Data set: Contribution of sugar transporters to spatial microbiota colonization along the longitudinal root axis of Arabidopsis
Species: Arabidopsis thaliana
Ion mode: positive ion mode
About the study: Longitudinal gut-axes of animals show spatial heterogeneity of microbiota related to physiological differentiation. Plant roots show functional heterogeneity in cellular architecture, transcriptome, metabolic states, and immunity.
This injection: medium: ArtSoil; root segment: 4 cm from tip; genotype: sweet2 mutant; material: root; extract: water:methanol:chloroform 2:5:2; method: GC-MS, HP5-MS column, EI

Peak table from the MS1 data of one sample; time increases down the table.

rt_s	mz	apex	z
960	171.0	4.6e3	-
960	228.0	3.8e3	-
960	188.0	3.7e3	-
960	115.0	3.6e3	-
960	132.0	3.5e3	-
960	174.0	2.7e3	-
960	215.0	2.7e3	-
960	214.0	2.2e3	-
960	227.0	1.4e4	-
960	130.0	9.5e3	-
960	186.0	8.4e3	-
960	202.0	7.9e3	-
960	257.1	7.7e3	-
960	158.1	6.8e3	-
960	213.0	6.2e3	-
960	232.1	5.0e3	-
960	84.0	4.6e3	-
960	170.0	3.4e3	-
960	185.0	3.3e3	-
960	142.0	3.3e3	-
960	172.0	3.3e3	-
960	187.0	3.3e3	-
960	89.0	3.3e3	-
960	184.0	2.9e3	-
960	145.0	2.8e3	-
960	156.0	2.7e3	-
960	144.0	2.6e3	-
960	241.0	2.4e3	-
960	211.0	2.4e3	-
960	200.0	2.3e3	-
960	199.0	2.1e3	-
960	128.0	3.4e3	-
960	216.1	2.6e3	-
961	155.0	2.2e3	-
961	437.2	5.2e3	-
963	146.1	3.6e3	-
963	308.1	9.1e3	-
963	309.1	3.7e3	1
964	323.1	4.4e3	-
964	338.1	3.0e3	1
965	248.0	2.3e3	-
965	322.1	1.1e4	-
965	262.0	5.1e3	-
965	351.1	2.7e3	-
965	324.1	2.0e3	-
966	91.0	3.0e3	-
966	307.1	7.9e3	-
966	119.0	3.0e3	-
966	103.0	1.9e4	1
966	319.1	1.5e4	-
966	157.0	4.4e3	-
966	249.0	4.2e3	-
966	277.1	3.8e3	1
966	273.0	2.7e3	1
966	117.0	8.4e3	-
966	331.1	6.0e3	-
966	206.1	5.8e3	-
966	229.1	5.0e3	-
966	220.1	4.4e3	-
966	143.0	4.2e3	-
966	306.1	4.1e3	-
966	321.1	3.8e3	-
966	203.0	3.5e3	-
966	291.1	2.7e3	-
966	345.1	2.3e3	-
966	169.0	1.2e4	1
966	191.1	1.1e4	1
966	219.1	8.8e3	-
966	133.0	8.2e3	-
966	305.1	6.0e3	-
966	231.0	4.9e3	-
966	221.0	4.8e3	-
966	163.0	3.5e3	-
966	332.1	3.4e3	-
966	72.0	2.5e3	-
966	222.0	2.2e3	-
966	271.1	1.3e4	1
966	243.1	1.0e4	1
966	320.1	6.3e3	-
966	230.1	2.7e3	-
968	85.0	2.1e3	-
970	327.1	2.0e3	-
970	319.1	2.5e3	-
974	161.0	3.8e3	-
974	382.1	3.0e3	-
974	309.1	2.6e3	-
974	135.0	2.5e3	-
974	245.0	2.0e3	-
974	101.0	2.0e3	-
975	103.0	1.9e4	1
975	321.1	1.1e4	1
975	441.2	9.3e3	1
975	293.1	7.7e3	1
975	456.2	7.2e3	1
975	143.0	5.2e3	-
975	292.1	4.8e3	-
975	157.0	3.2e3	-
975	231.1	2.9e3	-
975	215.0	2.4e3	-
975	433.2	1.9e4	1
